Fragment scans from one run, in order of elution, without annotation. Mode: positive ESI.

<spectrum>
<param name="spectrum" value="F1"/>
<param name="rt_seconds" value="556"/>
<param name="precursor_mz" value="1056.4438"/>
<mz_values>537.3926 538.3970 539.3943 540.3958 541.3978</mz_values>
<intensity_values>98 100 37 10 2</intensity_values>
</spectrum>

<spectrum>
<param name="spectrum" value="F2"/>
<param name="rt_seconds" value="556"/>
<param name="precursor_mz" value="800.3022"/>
<mz_values>113.1235 160.9200 167.0364 180.9475 182.9422 204.9833 218.9774 221.0794 231.0089 235.0175 242.9274 244.0672 247.0275 249.9760 273.0406 329.1130 375.1780 396.6763 401.1523 403.1354 423.1510 459.2849 459.7922 460.2874 509.1646 513.1378 537.4041 543.8607 544.3707 544.8891 544.9041 545.0892 645.3318 677.3473 678.3262 750.3688</mz_values>
<intensity_values>40 43 45 78 52 40 39 45 57 39 55 38 45 40 41 75 51 46 42 40 47 42 42 46 57 39 76 43 100 45 55 45 42 53 48 51</intensity_values>
</spectrum>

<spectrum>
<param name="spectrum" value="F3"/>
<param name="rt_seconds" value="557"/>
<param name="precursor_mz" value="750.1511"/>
<mz_values>216.9853 238.1678 241.9669 242.9524 252.8732 258.9191 282.9022 342.8937 350.9191 387.2041 403.1921 458.2830 488.1794 505.1892 522.2264 537.3892 540.4296 541.0729 571.2217 579.3225 631.3932 632.4389 637.3032 653.3141 677.3394 693.3514 694.3510 696.4510 709.3740 709.7446 710.0416 710.3796 711.3813 711.4848 712.3676 727.1352</mz_values>
<intensity_values>15 14 10 11 12 11 11 17 13 10 12 11 12 13 13 11 13 10 12 15 14 11 11 13 12 42 11 10 100 13 11 47 37 11 18 10</intensity_values>
</spectrum>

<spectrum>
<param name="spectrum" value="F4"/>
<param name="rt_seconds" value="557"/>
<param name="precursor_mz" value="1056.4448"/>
<mz_values>537.3935 538.3973 539.3956 540.3943</mz_values>
<intensity_values>94 100 43 12</intensity_values>
</spectrum>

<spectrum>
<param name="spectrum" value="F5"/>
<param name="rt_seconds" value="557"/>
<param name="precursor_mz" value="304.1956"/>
<mz_values>117.9323 126.9468 127.0702 160.0855 160.9337 162.9335 177.9536 180.0466 180.8754 192.0108 198.9561 206.2191 208.9749 212.2328 214.1625 229.9801 267.9801</mz_values>
<intensity_values>28 42 33 19 21 100 45 31 32 41 29 4 31 41 21 8 17</intensity_values>
</spectrum>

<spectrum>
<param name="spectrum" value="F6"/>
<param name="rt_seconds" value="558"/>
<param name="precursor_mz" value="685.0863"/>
<mz_values>172.0874 173.0783 208.9490 228.9400 229.0002 236.2795 241.9607 253.2215 286.1317 301.1607 351.1093 429.2817 451.7704 454.8468 533.1027 537.3777 538.3948 539.3799 546.0053 568.6560 604.8477 681.3648 681.5726 683.4341</mz_values>
<intensity_values>25 100 27 26 25 4 38 18 28 27 31 17 10 21 12 68 55 18 13 11 22 13 6 23</intensity_values>
</spectrum>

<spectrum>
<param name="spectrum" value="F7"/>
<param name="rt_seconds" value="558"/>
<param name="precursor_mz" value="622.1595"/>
<mz_values>162.9029 164.9338 166.9206 168.9339 171.9359 180.9475 184.8909 185.0371 188.9460 206.9857 219.9622 220.9670 220.9966 222.9863 232.1309 233.9904 237.9619 240.9587 242.9540 243.9615 289.0544 299.1571 331.1031 337.1062 409.1662 411.1420 459.1992 490.2965 537.4021 538.3911 539.3737 554.8674 578.3343 580.3292 581.3502 620.4100</mz_values>
<intensity_values>43 46 46 36 36 35 44 38 47 44 51 41 38 46 52 42 47 100 60 32 45 41 44 53 39 54 37 39 34 34 39 56 37 75 39 42</intensity_values>
</spectrum>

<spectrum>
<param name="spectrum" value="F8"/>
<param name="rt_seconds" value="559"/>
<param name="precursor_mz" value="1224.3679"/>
<mz_values>155.0316 206.8540 226.9506 263.0473 296.0773 315.9017 320.8699 368.8518 370.2483 409.1447 411.0224 411.1475 412.1368 430.8292 491.7696 537.3937 538.4039 546.7075 577.3374 577.6419 578.3345 578.4123 579.3355 579.3892 580.3195 654.7548 675.7858 677.9709 703.4907 707.5454 709.3804 710.3673 711.3597 730.7242 767.6837 889.1412</mz_values>
<intensity_values>10 11 10 12 11 10 11 10 11 19 12 25 14 17 14 28 28 13 100 15 18 9 27 13 13 12 9 10 9 13 30 19 14 15 11 9</intensity_values>
</spectrum>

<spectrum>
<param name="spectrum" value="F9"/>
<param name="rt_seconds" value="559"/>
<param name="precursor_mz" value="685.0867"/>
<mz_values>167.0570 168.0307 173.0783 182.9422 192.8610 193.0518 226.9446 250.8862 297.2771 298.9196 364.8302 371.1680 396.8270 400.1444 451.1105 460.4454 461.6847 485.9170 537.3926 538.3627 538.4139 539.3425 539.4026 540.1933 541.3411 593.4284 621.3262 621.4304 630.8629 683.3920</mz_values>
<intensity_values>20 32 100 33 20 34 38 30 32 38 41 52 40 37 40 16 17 35 75 26 20 9 19 13 23 39 33 28 43 39</intensity_values>
</spectrum>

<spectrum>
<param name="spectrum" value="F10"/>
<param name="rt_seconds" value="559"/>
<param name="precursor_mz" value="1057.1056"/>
<mz_values>536.2873 537.3929 538.3952 539.3947 540.3925 541.3923 542.3958</mz_values>
<intensity_values>2 70 100 54 13 4 3</intensity_values>
</spectrum>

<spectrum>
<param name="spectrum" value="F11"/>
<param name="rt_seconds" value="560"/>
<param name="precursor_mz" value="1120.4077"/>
<mz_values>116.0487 154.0298 180.0439 226.9539 235.9034 265.0300 283.8605 310.0291 324.8683 337.2672 369.9002 379.7604 381.1774 420.8821 443.8232 471.1023 471.2190 516.9594 517.6203 528.8148 537.3902 538.3898 538.9464 539.3966 542.7780 562.7484 563.5135 608.2005 609.5314 639.7777 713.5303 771.4387 774.0944 812.4960 847.7543 1023.6820</mz_values>
<intensity_values>23 5 21 17 12 19 18 14 15 19 10 9 6 8 20 16 13 16 16 13 100 31 13 17 10 7 18 9 12 12 13 10 9 12 13 9</intensity_values>
</spectrum>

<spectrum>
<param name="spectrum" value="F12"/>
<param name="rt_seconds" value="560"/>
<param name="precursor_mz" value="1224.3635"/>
<mz_values>129.9831 225.0090 240.9680 242.9555 243.9461 279.2182 288.0168 334.8774 374.0189 409.1516 411.0913 411.1478 447.8954 512.8181 515.8875 532.5560 537.3988 560.9274 577.3396 578.3379 579.3381 580.3300 581.3075 619.3687 636.7106 709.3577 710.0151 710.3750 711.3659 712.2283 713.3920 762.6030 776.2610 899.5639 941.4436 984.6008</mz_values>
<intensity_values>36 33 53 39 35 44 45 19 41 58 54 56 26 41 59 36 32 29 75 56 100 38 38 24 35 37 21 27 20 20 28 29 36 35 35 23</intensity_values>
</spectrum>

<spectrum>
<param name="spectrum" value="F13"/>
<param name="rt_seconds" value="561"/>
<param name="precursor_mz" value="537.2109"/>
<mz_values>129.9879 144.9639 162.9704 177.0444 183.0126 203.0110 209.7643 216.9895 218.9750 225.8999 230.8898 234.9910 268.8544 273.0511 303.1158 311.1203 313.1387 314.7926 344.4254 375.9503 385.1658 403.1808 404.1765 448.4312 454.0414 456.5300 470.9648 510.9322 526.7260 531.6065 535.1228 535.6248</mz_values>
<intensity_values>60 55 63 50 68 77 48 53 55 100 52 60 48 70 67 65 90 57 55 57 73 48 48 63 58 98 55 52 48 57 62 87</intensity_values>
</spectrum>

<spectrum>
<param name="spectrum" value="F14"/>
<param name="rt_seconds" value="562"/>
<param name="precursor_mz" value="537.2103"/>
<mz_values>126.9559 127.9557 143.0173 168.1161 177.9590 180.9879 193.0852 212.1953 214.0141 216.9859 217.9863 234.9933 235.8453 284.8069 312.3537 333.1461 336.1826 339.8014 350.1963 369.2024 371.2144 371.8051 385.1644 386.4374 401.2244 403.1802 406.0707 437.7561 456.3126 471.6771 483.9934 494.8157 499.1861 520.5724 533.1028 534.8183</mz_values>
<intensity_values>49 62 44 44 44 51 58 33 36 43 37 40 42 54 57 44 42 44 54 100 44 40 48 40 60 43 48 46 38 45 47 48 53 46 40 47</intensity_values>
</spectrum>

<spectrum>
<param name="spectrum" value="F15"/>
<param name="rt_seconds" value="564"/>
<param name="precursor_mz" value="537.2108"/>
<mz_values>144.9541 165.0209 167.8839 170.9276 187.1142 195.1176 200.9826 216.9865 220.9731 231.0589 234.9891 246.1520 252.9176 277.0578 284.3301 289.8674 344.8425 348.9200 351.8407 362.2766 369.2107 370.8425 375.9922 382.9553 391.1662 394.2031 395.8091 403.1397 404.7843 418.7617 419.3362 423.8969 425.7880 435.7554 451.0221 513.9727</mz_values>
<intensity_values>76 93 71 93 76 80 76 100 80 88 68 64 66 81 61 88 66 93 85 95 86 69 66 64 90 66 64 63 90 64 71 95 73 64 73 66</intensity_values>
</spectrum>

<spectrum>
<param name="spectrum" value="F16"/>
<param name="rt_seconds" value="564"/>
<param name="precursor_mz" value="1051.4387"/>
<mz_values>537.3935 538.3961 539.3958 540.3976</mz_values>
<intensity_values>100 38 12 3</intensity_values>
</spectrum>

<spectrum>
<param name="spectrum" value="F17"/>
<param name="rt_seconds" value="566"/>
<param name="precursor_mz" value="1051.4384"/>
<mz_values>116.0596 150.9505 153.8596 301.2199 403.3566 417.4233 418.9863 441.7759 498.2711 513.2291 527.0504 537.3093 537.3928 537.5334 538.2434 538.3967 539.4039 540.3885 540.4328 541.0542 541.3979 599.3595 604.7606 683.1699 777.0997 897.7932</mz_values>
<intensity_values>4 2 2 3 2 3 2 2 3 2 2 3 100 2 2 42 12 4 3 2 2 2 2 3 2 2</intensity_values>
</spectrum>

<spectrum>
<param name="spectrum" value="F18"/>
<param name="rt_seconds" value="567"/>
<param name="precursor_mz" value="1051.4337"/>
<mz_values>115.1032 129.0524 268.0295 287.7539 290.2272 334.9800 342.1945 355.9147 375.2869 382.1385 382.3564 401.1613 437.3238 444.3903 483.3333 483.7971 506.5689 528.7288 536.4774 536.6710 537.3943 537.5843 538.0551 538.3970 538.4935 538.8255 539.3917 539.6213 540.4170 540.4576 565.7846 662.6586 740.6210 829.8810 890.5269 961.5448</mz_values>
<intensity_values>4 4 4 3 4 2 3 4 3 3 5 4 3 3 4 3 2 3 3 3 100 3 3 30 3 3 18 2 5 2 3 3 3 3 2 3</intensity_values>
</spectrum>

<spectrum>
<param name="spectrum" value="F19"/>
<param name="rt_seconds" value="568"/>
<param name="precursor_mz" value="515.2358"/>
<mz_values>105.0004 133.0325 143.0196 152.9894 167.0265 190.9398 194.9178 214.9150 215.9257 218.9132 229.0849 232.9266 249.8634 251.7735 266.0228 291.9181 321.3878 326.9816 330.3191 331.9489 340.3267 363.1148 364.8463 371.8172 373.8193 390.3249 390.8126 394.9153 411.8631 413.0919 415.3238 431.2352 452.7320 504.7205 512.3729</mz_values>
<intensity_values>54 35 100 37 26 47 52 40 30 41 5 26 43 23 30 36 31 46 34 27 34 41 32 43 44 45 16 35 24 19 30 53 44 65 51</intensity_values>
</spectrum>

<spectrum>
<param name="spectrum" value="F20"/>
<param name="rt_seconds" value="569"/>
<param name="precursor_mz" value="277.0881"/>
<mz_values>108.9193 113.9700 123.0068 125.0125 138.9741 143.1791 144.0381 151.0000 156.8945 158.9320 162.9719 165.8992 171.9750 174.9243 183.0800 183.9101 184.9455 185.9286 197.8855 198.9705 206.9232 212.0072 214.9237 215.9140 217.0150 218.9043 233.0724 248.8953</mz_values>
<intensity_values>42 49 43 15 30 35 46 63 49 36 32 50 25 46 55 100 33 46 35 53 13 41 59 57 14 39 54 37</intensity_values>
</spectrum>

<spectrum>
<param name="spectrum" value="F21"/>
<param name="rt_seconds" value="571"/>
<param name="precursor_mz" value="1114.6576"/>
<mz_values>100.9951 107.9825 122.9979 132.9682 135.1736 150.8600 168.7982 174.0045 191.8126 192.0166 193.0245 193.9243 194.0343 195.0355 196.0312 196.2259 197.0436 204.0359 347.9163 653.4225 738.6342 758.0434 791.7149 798.5505 847.6684 854.0952 890.5085 943.9869 948.9771</mz_values>
<intensity_values>11 9 12 10 7 4 3 9 10 5 8 10 100 31 39 4 6 7 5 9 9 6 8 7 9 11 7 10 12</intensity_values>
</spectrum>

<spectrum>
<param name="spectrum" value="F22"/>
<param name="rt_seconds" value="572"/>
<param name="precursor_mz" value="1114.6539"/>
<mz_values>95.1226 100.0274 175.9998 176.0308 187.9702 192.0209 194.0357 195.0374 196.0350 196.2454 202.0125 213.7639 337.8527 505.2748 505.7447 807.5348 855.9573 882.4612 923.5462 948.0820 976.4315</mz_values>
<intensity_values>11 7 8 15 7 6 100 21 24 5 9 4 10 8 8 15 4 6 7 5 7</intensity_values>
</spectrum>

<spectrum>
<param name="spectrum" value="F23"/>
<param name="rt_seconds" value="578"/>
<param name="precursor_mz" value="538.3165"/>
<mz_values>178.9429 264.7776 283.1872 320.7850 329.0000 346.7971 351.8374 366.7990 368.9482 369.2082 369.2349 381.2867 384.3358 391.7416 396.8040 405.8025 417.6836 424.9306 432.0744 432.6993 439.2570 440.7724 447.2729 452.7361 454.9579 455.1404 458.1005 461.2026 461.2581 475.1420 476.1012 492.9851 493.1176 517.2452 527.9462 532.1802</mz_values>
<intensity_values>70 37 70 67 53 56 42 39 74 74 60 88 60 53 58 100 54 65 84 53 82 79 86 53 42 49 37 56 68 35 56 60 51 47 58 67</intensity_values>
</spectrum>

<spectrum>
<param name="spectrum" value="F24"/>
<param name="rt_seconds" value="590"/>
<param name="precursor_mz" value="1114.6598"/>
<mz_values>108.1127 129.8947 148.9835 191.9999 193.0299 194.0349 195.0400 196.0337 198.0982 204.1069 554.4276 634.7238 652.3897 714.6529 779.4755 809.4925 853.5828 861.5969 878.6161 884.3715 885.5023 889.2433 900.0361 907.4972 911.7831 985.4509 998.7974 998.8854 1008.5453</mz_values>
<intensity_values>12 10 13 4 11 100 12 35 11 6 7 11 6 10 9 10 10 7 11 9 5 10 9 6 10 9 8 4 5</intensity_values>
</spectrum>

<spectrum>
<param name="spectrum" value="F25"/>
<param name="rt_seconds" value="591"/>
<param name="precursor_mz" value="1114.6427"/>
<mz_values>99.9080 177.0020 191.1131 192.0153 193.9964 194.0320 194.2321 194.8011 196.0371 197.0772 202.0197 314.9162 398.0777 622.0571 693.6083 720.6560 726.6320 766.5169 771.5781 788.8784 793.4857 806.7097 818.7610 845.5665 846.8576 868.5344 885.5683 886.6229 889.4875 922.8391 922.9843 943.9871 984.4899 1003.9438 1050.9258 1060.0364</mz_values>
<intensity_values>14 7 16 13 12 100 6 8 33 17 8 16 16 12 14 9 9 4 13 10 4 8 6 13 4 8 10 8 15 12 8 11 11 7 7 13</intensity_values>
</spectrum>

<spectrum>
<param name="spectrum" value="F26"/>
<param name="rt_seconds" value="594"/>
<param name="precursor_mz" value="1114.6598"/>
<mz_values>97.9857 143.1270 148.9763 164.8983 176.0223 184.8751 194.0343 195.0305 196.0326 204.0303 385.2376 455.7945 555.8254 652.6952 705.6317 733.5799 760.6760 813.9159 835.6585 882.4673 896.0168 956.0040 997.7542 1106.7811 1112.0048</mz_values>
<intensity_values>15 11 16 4 13 12 100 18 50 13 17 14 17 9 12 9 13 12 3 13 13 6 10 6 12</intensity_values>
</spectrum>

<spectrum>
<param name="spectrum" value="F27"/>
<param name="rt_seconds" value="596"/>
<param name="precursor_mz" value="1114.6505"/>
<mz_values>133.8555 149.0176 160.1159 162.9972 170.8770 192.0193 194.0335 195.0455 196.0344 197.0380 203.9819 349.0652 661.8130 686.8105 704.6802 718.7131 730.7416 801.6465 835.6640 847.2684 861.5388 876.5351 921.9681 926.5182 928.6458 930.0474 930.4541 950.0685 983.2595 1013.9189 1021.6271 1022.9507</mz_values>
<intensity_values>22 30 21 21 3 27 100 22 41 26 20 16 21 29 17 17 17 24 29 29 3 18 8 18 12 13 14 18 24 15 3 21</intensity_values>
</spectrum>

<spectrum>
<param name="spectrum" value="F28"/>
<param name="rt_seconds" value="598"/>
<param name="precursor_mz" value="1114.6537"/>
<mz_values>164.9928 192.0219 194.0345 195.0374 196.0312 197.0351 199.0405 233.2940 353.7660 493.3647 519.7147 536.8271 557.3979 589.4408 711.7932 716.6494 743.5640 769.6546 771.5939 777.6261 785.9846 796.8242 810.0701 853.5187 891.4999 893.4442 901.9058 909.2846 921.9918 922.0342 999.8793 1107.9326</mz_values>
<intensity_values>27 18 100 28 47 20 20 3 9 12 9 21 5 10 3 14 21 17 15 16 17 17 20 35 9 12 14 17 12 11 26 16</intensity_values>
</spectrum>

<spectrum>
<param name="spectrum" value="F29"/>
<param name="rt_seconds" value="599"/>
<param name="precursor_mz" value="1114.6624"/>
<mz_values>102.1001 162.0102 167.8066 174.9662 190.9423 192.0192 194.0354 196.0320 223.9893 324.3557 432.3305 469.8851 493.4023 579.6294 677.9977 680.0203 742.1454 783.5536 830.4075 872.2913 886.6277 893.8606 902.1866 921.9852 937.4848 992.7867 1017.2482</mz_values>
<intensity_values>23 31 30 25 25 21 100 52 29 3 21 39 3 3 16 20 3 10 17 21 33 14 22 25 21 17 3</intensity_values>
</spectrum>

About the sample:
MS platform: maXis
Study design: A library of natural product phytochemical standards was analysed by LC-MS/MS to build spectral library entries. Each well holds a pooled mixture of compounds from one library plate row, with no biological comparison.
Material: ELEGANTISSINE
Method: Bruker maXis qTOF, C18, positive ESI, data-dependent MS/MS
Run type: standard
Extract: methanol
Data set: Pretwick Phytochemical Library (NIH)
Repository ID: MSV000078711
